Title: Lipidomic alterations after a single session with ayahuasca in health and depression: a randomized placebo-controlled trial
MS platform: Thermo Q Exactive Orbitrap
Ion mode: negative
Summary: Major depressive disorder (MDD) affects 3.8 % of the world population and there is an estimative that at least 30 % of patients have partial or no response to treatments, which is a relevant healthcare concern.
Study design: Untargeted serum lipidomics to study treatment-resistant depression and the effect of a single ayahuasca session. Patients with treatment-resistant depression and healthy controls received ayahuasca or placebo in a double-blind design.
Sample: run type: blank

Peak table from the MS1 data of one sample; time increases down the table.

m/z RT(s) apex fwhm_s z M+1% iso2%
225.1495 398 6.1e4 10 - - -
212.1293 398 5.9e4 6 - - -
215.1652 399 6.7e4 13 - - -
217.0883 401 1.3e5 13 - - -
216.9156 401 9.6e4 7 - - -
142.9098 401 7.3e4 4 - - -
116.0799 401 7.2e4 17 - - -
141.0112 401 2.4e5 15 - - -
146.9603 401 1.2e5 13 - - -
270.2522 401 9.8e4 35 - - -
233.9786 401 7.8e4 27 - - -
136.0165 401 6.5e4 7 - - -
169.1234 401 6.3e4 13 - - -
131.0350 401 6.2e4 15 - - -
280.2360 401 6.1e4 6 - - -
331.1763 402 7.3e4 12 - - -
333.1556 402 6.9e4 6 - - -
369.3011 403 6.4e4 11 - - -
381.3375 404 7.8e4 21 - - -
352.9489 404 7.2e4 19 - - -
141.0619 404 1.3e5 10 - - -
341.1965 404 7.2e4 7 - - -
356.9769 404 7.0e4 10 - - -
301.0775 404 5.9e4 9 - - -
141.0124 405 1.5e5 8 - - -
465.2798 405 1.2e5 18 - - -
572.8047 405 7.2e4 5 - - -
113.0244 405 7.1e4 6 - - -
188.8976 406 1.9e5 116 - - -
345.1555 406 7.8e4 44 - - -
165.0408 406 7.6e4 72 - - -
424.8561 406 6.3e4 7 - - -
391.3056 406 6.2e4 5 - - -
209.0673 406 5.9e4 9 - - -
216.9889 406 1.3e5 13 - - -
211.0978 406 6.5e4 8 - - -
192.1394 406 5.9e4 4 - - -
183.0330 407 7.1e4 31 - - -
217.0213 407 6.4e4 7 - - -
343.0370 407 6.0e4 12 - - -
461.2395 408 6.5e4 13 - - -
129.0194 409 7.4e4 15 - - -
157.9941 409 7.0e4 16 - - -
217.0133 409 2.5e5 15 - - -
146.9608 409 1.0e5 4 - - -
213.1135 409 8.6e4 18 - - -
469.3118 409 6.5e4 7 - - -
140.9727 410 1.3e5 21 - - -
125.9000 410 8.9e4 27 - - -
407.2652 410 7.6e4 58 - - -
361.0121 410 6.8e4 28 - - -
393.9048 411 1.2e5 24 - - -
387.2028 411 8.0e4 47 - - -
412.8738 411 7.1e4 43 - - -
428.9150 411 7.0e4 10 - - -
211.9314 411 6.5e4 22 - - -
261.1345 411 6.2e4 15 - - -
111.0200 412 8.3e4 51 - - -
356.9768 412 7.4e4 35 - - -
127.9965 412 7.2e4 29 - - -
435.8608 412 6.1e4 22 - - -
117.0558 412 8.6e4 52 - - -
287.0446 412 7.6e4 19 - - -
406.9361 412 7.3e4 12 - - -
479.3229 412 6.4e4 6 - - -
494.8990 412 6.4e4 13 - - -
141.0111 413 2.4e5 12 - - -
139.0231 413 8.3e4 44 - - -
431.2282 413 7.5e4 14 - - -
459.2608 413 5.9e4 7 - - -
141.0244 414 1.1e5 38 - - -
572.8051 414 6.3e4 13 - - -
141.0124 415 1.8e5 7 - - -
331.1766 415 7.8e4 7 - - -
550.8399 415 6.5e4 5 - - -
216.9842 415 6.2e4 3 - - -
424.8564 415 5.9e4 13 - - -
130.9922 415 1.5e5 61 - - -
543.2297 415 7.0e4 24 - - -
300.2626 415 6.6e4 26 - - -
215.1652 415 6.3e4 24 - - -
122.0248 415 5.9e4 26 - - -
465.3350 416 9.8e4 11 - - -
492.2468 416 7.0e4 21 - - -
171.0663 416 6.6e4 29 - - -
173.0455 417 7.9e4 17 - - -
172.1060 418 7.1e4 18 - - -
188.9718 418 6.1e4 7 - - -
145.0870 418 9.0e4 34 - - -
457.9986 418 8.8e4 9 - - -
225.1133 418 8.2e4 30 - - -
372.8654 418 8.1e4 21 - - -
285.2071 418 7.9e4 10 - - -
347.8782 418 6.4e4 38 - - -
371.1705 418 6.1e4 15 - - -
407.2820 418 6.1e4 15 - - -
465.2798 419 1.1e5 10 - - -
197.0204 419 7.7e4 7 - - -
213.0770 419 6.8e4 12 - - -
131.0614 419 6.7e4 52 - - -
403.1971 419 6.1e4 13 - - -
415.2339 420 8.2e4 12 - - -
280.2364 420 7.4e4 14 - - -
332.8836 420 6.7e4 7 - - -
226.1451 420 6.6e4 13 - - -
141.0110 420 2.3e5 9 - - -
391.3158 420 7.8e4 38 - - -
223.7982 420 7.2e4 9 - - -
361.1868 420 6.3e4 15 - - -
175.0976 421 7.5e4 18 - - -
319.0339 421 6.6e4 14 - - -
209.0671 421 6.4e4 8 - - -
290.9059 421 6.2e4 13 - - -
146.9185 421 6.0e4 40 - - -
231.0871 421 5.9e4 8 - - -
190.8946 422 1.2e5 29 - - -
142.9097 423 7.6e4 9 - - -
282.2523 423 7.6e4 21 - - -
216.9850 423 6.9e4 6 - - -
256.9580 423 5.8e4 14 - - -
146.9598 424 1.3e5 47 - - -
329.1606 424 8.8e4 24 - - -
213.1135 424 7.4e4 23 - - -
451.8751 424 6.3e4 6 - - -
173.0455 424 6.3e4 8 - - -
125.0432 425 9.3e4 22 - - -
403.1971 425 9.0e4 5 - - -
225.1495 425 6.2e4 28 - - -
393.2781 426 2.6e5 6 - - -
184.0980 426 6.2e4 26 - - -
141.0225 426 2.5e5 98 - - -
275.0264 426 8.8e4 45 - - -
395.2749 426 8.5e4 4 - - -
197.1183 426 8.3e4 11 - - -
237.9504 426 7.5e4 13 - - -
149.0095 426 6.7e4 11 - - -
223.0280 426 6.7e4 18 - - -
283.1553 426 6.7e4 7 - - -
139.0765 426 5.8e4 8 - - -
403.3067 427 1.2e5 6 - - -
361.0120 427 1.0e5 16 - - -
111.0200 427 7.2e4 39 - - -
465.3517 427 6.5e4 13 - - -
216.9844 427 6.2e4 7 - - -
131.0350 427 6.0e4 9 - - -
522.2386 427 5.8e4 12 - - -
469.3117 428 7.7e4 23 - - -
555.3022 428 7.0e4 9 - - -
619.3004 428 6.6e4 20 - - -
378.9848 428 6.2e4 7 - - -
193.0870 429 6.8e4 13 - - -
140.9129 429 1.2e5 64 - - -
465.3351 429 1.1e5 18 - - -
513.3034 429 6.3e4 13 - - -
192.1395 429 5.9e4 4 - - -
298.2469 430 9.9e4 18 - - -
255.9606 430 7.5e4 13 - - -
418.9131 430 7.1e4 7 - - -
146.9720 431 1.3e5 113 - - -
136.8630 432 9.6e4 56 - - -
614.9846 432 8.2e4 18 - - -
113.0245 432 7.0e4 4 - - -
336.9519 432 6.3e4 12 - - -
311.2955 432 6.1e4 6 - - -
364.9282 432 7.8e4 18 - - -
333.1555 432 6.1e4 10 - - -
122.0248 432 5.9e4 16 - - -
476.9849 433 8.3e4 27 - - -
543.2296 433 8.1e4 14 - - -
175.0975 433 7.1e4 8 - - -
320.9971 433 6.8e4 6 - - -
428.9148 434 6.5e4 21 - - -
125.9002 434 1.1e5 7 - - -
532.9815 434 9.0e4 35 - - -
211.9313 434 6.6e4 7 - - -
298.2470 434 6.2e4 10 - - -
843.5947 435 7.8e4 26 - - -
229.1079 435 7.0e4 35 - - -
226.1450 435 6.8e4 7 - - -
216.9190 436 1.1e5 24 - - -
233.9786 436 9.6e4 52 - - -
116.0799 436 6.5e4 5 - - -
163.0765 436 6.1e4 16 - - -
142.0121 437 1.1e5 30 - - -
442.8665 437 8.9e4 114 - - -
183.0047 437 8.4e4 41 - - -
435.8610 437 7.3e4 18 - - -
372.8654 437 8.4e4 10 - - -
140.9719 438 1.3e5 47 - - -
290.9058 438 7.1e4 10 - - -
352.9488 438 6.9e4 36 - - -
123.0564 439 8.1e4 13 - - -
249.1497 439 7.4e4 16 - - -
167.9280 439 5.8e4 6 - - -
512.8383 440 6.7e4 19 - - -
217.0137 440 2.5e5 21 - - -
279.9179 440 1.2e5 10 - - -
276.9313 440 7.3e4 22 - - -
378.9852 440 6.8e4 13 - - -
412.8737 440 6.7e4 7 - - -
251.1483 440 6.4e4 15 - - -
451.8756 440 6.0e4 4 - - -
381.3375 441 9.4e4 16 - - -
209.0672 441 8.0e4 5 - - -
227.0924 441 7.0e4 11 - - -
508.3568 442 6.9e4 12 - - -
141.0613 443 1.3e5 42 - - -
217.0869 443 1.3e5 40 - - -
325.3111 443 8.2e4 7 - - -
253.1444 443 7.0e4 85 - - -
216.9841 443 6.0e4 7 - - -
116.0798 443 7.5e4 6 - - -
271.1918 443 6.4e4 17 - - -
469.3117 443 5.9e4 6 - - -
175.0975 444 9.5e4 20 - - -
218.9633 444 8.5e4 16 - - -
301.1657 444 7.4e4 9 - - -
316.9245 444 6.9e4 18 - - -
465.2798 445 1.2e5 14 - - -
269.0132 445 9.7e4 24 - - -
569.2223 445 7.5e4 24 - - -
361.1865 445 6.1e4 4 - - -
345.1555 446 9.5e4 25 - - -
255.1238 446 9.3e4 24 - - -
539.3454 446 9.1e4 15 - - -
225.1134 446 8.9e4 23 - - -
376.8910 446 8.7e4 11 - - -
300.2627 446 8.3e4 18 - - -
215.1652 446 7.7e4 18 - - -
403.1978 446 6.6e4 4 - - -
421.2993 446 1.4e5 8 - - -
445.2574 446 1.3e5 9 - - -
510.3286 446 1.2e5 8 - - -
131.0351 446 7.6e4 7 - - -
231.0873 446 7.3e4 22 - - -
639.2647 446 5.9e4 9 - - -
618.2989 447 3.7e5 7 - - -
491.2444 447 3.5e5 8 - - -
115.9208 447 3.2e5 10 - - -
513.3026 447 2.2e5 7 - - -
591.2800 447 2.0e5 7 1 58 64
541.3231 447 2.0e5 7 - - -
298.1565 447 9.3e4 13 - - -
139.0070 447 7.3e4 10 - - -
418.9678 447 7.3e4 6 - - -
193.0870 447 7.3e4 10 - - -
319.0340 447 6.4e4 4 - - -
389.2184 447 6.0e4 10 - - -
134.8651 448 2.0e5 61 - - -
417.0913 448 1.6e5 4 - - -
104.3320 448 9.5e4 7 - - -
531.2836 448 9.2e4 10 - - -
234.9758 448 8.8e4 46 - - -
515.2996 448 7.6e4 4 - - -
165.0192 448 7.4e4 10 - - -
183.0331 448 7.2e4 30 - - -
336.9521 448 6.6e4 23 - - -
225.1494 448 6.4e4 7 - - -
417.5496 449 1.6e5 7 - - -
117.0557 449 1.2e5 11 - - -
400.3066 449 9.8e4 7 - - -
251.1484 449 8.7e4 22 - - -
201.0305 449 8.5e4 6 - - -
217.0135 449 2.3e5 13 - - -
141.0241 449 2.1e5 7 - - -
217.0893 449 1.3e5 25 - - -
620.2980 449 8.9e4 5 - - -
369.3011 449 8.6e4 17 - - -
209.0043 449 8.6e4 104 - - -
126.9872 449 8.1e4 13 - - -
429.2495 449 6.4e4 7 - - -
249.1497 449 6.2e4 8 - - -
141.0111 450 2.5e5 39 - - -
141.0617 450 1.3e5 51 - - -
417.1009 450 8.5e4 7 - - -
490.8732 450 6.4e4 9 - - -
163.0401 451 9.3e4 35 - - -
140.9863 451 9.1e4 83 - - -
211.9315 451 7.0e4 10 - - -
153.0921 451 6.4e4 6 - - -
141.0122 452 2.1e5 15 - - -
127.9964 452 7.5e4 12 - - -
359.2076 452 7.2e4 11 - - -
469.3116 452 6.3e4 6 - - -
280.2365 452 8.2e4 6 - - -
512.8383 452 7.8e4 13 - - -
276.9313 452 7.6e4 7 - - -
442.8672 452 7.0e4 5 - - -
418.9130 452 6.6e4 9 - - -
245.1030 452 6.0e4 9 - - -
240.9455 452 5.9e4 8 - - -
141.0226 453 2.4e5 34 - - -
301.0107 453 9.2e4 37 - - -
157.9941 453 7.5e4 18 - - -
194.9279 453 6.8e4 7 - - -
142.9097 453 6.6e4 22 - - -
534.8211 454 6.5e4 4 - - -
259.1189 454 8.4e4 31 - - -
139.0230 454 8.1e4 23 - - -
188.8975 455 1.8e5 7 - - -
320.9970 455 7.4e4 6 - - -
253.1442 455 6.8e4 8 - - -
415.2339 455 6.2e4 25 - - -
394.9816 455 6.0e4 7 - - -
146.9720 456 1.2e5 20 - - -
146.9596 456 1.0e5 6 - - -
408.8697 456 9.5e4 12 - - -
128.0353 456 6.3e4 5 - - -
465.0411 456 6.3e4 4 - - -
123.0564 456 6.2e4 5 - - -
217.0140 457 2.2e5 6 - - -
225.1496 457 7.5e4 18 - - -
209.9690 457 3.6e5 37 - - -
295.9203 457 1.3e5 24 - - -
406.9360 457 7.3e4 9 - - -
275.1504 457 7.2e4 10 - - -
418.9674 457 6.3e4 6 - - -
122.0248 457 6.3e4 4 - - -
291.0075 457 6.0e4 10 - - -
188.0353 458 1.1e5 39 - - -
303.1449 458 7.3e4 16 - - -
369.3013 459 7.1e4 4 - - -
213.0772 459 6.3e4 3 - - -
248.0799 460 1.6e5 7 - - -
146.9599 460 1.2e5 24 - - -
372.8656 460 9.0e4 23 - - -
185.0277 460 8.2e4 10 - - -
173.0455 460 8.0e4 39 - - -
364.9284 460 7.9e4 11 - - -
396.1459 460 6.7e4 3 - - -
136.0166 460 7.5e4 13 - - -
140.9737 460 7.3e4 4 - - -
221.9995 460 6.0e4 13 - - -
236.9531 461 9.4e4 28 - - -
442.8665 461 9.0e4 18 - - -
356.9769 461 7.0e4 9 - - -
218.9633 461 5.9e4 16 - - -
355.9778 462 3.2e5 28 - - -
469.8851 462 9.5e4 24 - - -
315.1811 462 6.5e4 18 - - -
259.1554 462 6.4e4 8 - - -
290.9059 463 6.3e4 12 - - -
434.9321 463 1.0e5 7 - - -
146.9708 463 9.8e4 20 - - -
187.1340 463 9.5e4 69 - - -
201.0306 463 6.0e4 3 - - -
279.9180 464 2.0e5 5 - - -
471.2617 464 6.2e4 8 - - -
385.9705 465 9.9e4 44 - - -
301.1658 465 9.7e4 12 - - -
256.9581 465 7.2e4 9 - - -
313.2387 465 6.8e4 5 - - -
459.2601 465 6.7e4 7 - - -
299.1865 466 7.7e4 8 - - -
470.2605 466 6.6e4 7 - - -
231.0874 466 7.9e4 25 - - -
396.1460 466 7.5e4 7 - - -
141.0113 467 2.3e5 11 - - -
190.8946 467 1.2e5 24 - - -
654.8087 467 8.0e4 8 - - -
393.1710 467 7.4e4 10 - - -
294.1793 467 6.9e4 12 - - -
572.8048 468 9.5e4 22 - - -
352.9489 468 9.2e4 30 - - -
301.1295 468 8.7e4 12 - - -
415.2340 468 7.7e4 9 - - -
127.0765 468 7.1e4 9 - - -
534.8211 468 7.0e4 8 - - -
415.1980 468 6.7e4 5 - - -
461.2398 468 6.4e4 11 - - -
410.1629 469 8.7e4 5 - - -
257.2396 469 8.3e4 66 - - -
269.0131 469 7.7e4 6 - - -
641.3879 469 7.5e4 5 - - -
332.8840 469 7.2e4 16 - - -
407.2825 469 1.3e5 7 - - -
140.9129 469 9.7e4 35 - - -
408.8692 469 9.1e4 10 - - -
227.0926 469 7.8e4 15 - - -
418.9133 469 7.2e4 10 - - -
316.9245 469 6.0e4 10 - - -
129.0194 470 1.0e5 64 - - -
378.0591 470 8.3e4 5 - - -
225.1134 470 7.1e4 7 - - -
508.8133 470 6.7e4 7 - - -
183.0046 471 8.8e4 8 - - -
172.1060 471 7.2e4 29 - - -
253.1444 471 7.2e4 13 - - -
234.9287 471 8.6e4 61 - - -
213.1134 471 7.8e4 22 - - -
255.9607 472 9.0e4 35 - - -
435.8610 472 8.9e4 16 - - -
356.9765 472 7.5e4 7 - - -
350.8504 472 7.2e4 7 - - -
208.0982 472 6.7e4 12 - - -
209.0671 472 5.9e4 6 - - -
118.0411 473 9.6e4 12 - - -
165.0408 473 8.4e4 41 - - -
494.8275 473 8.0e4 12 - - -
149.0094 473 7.5e4 21 - - -
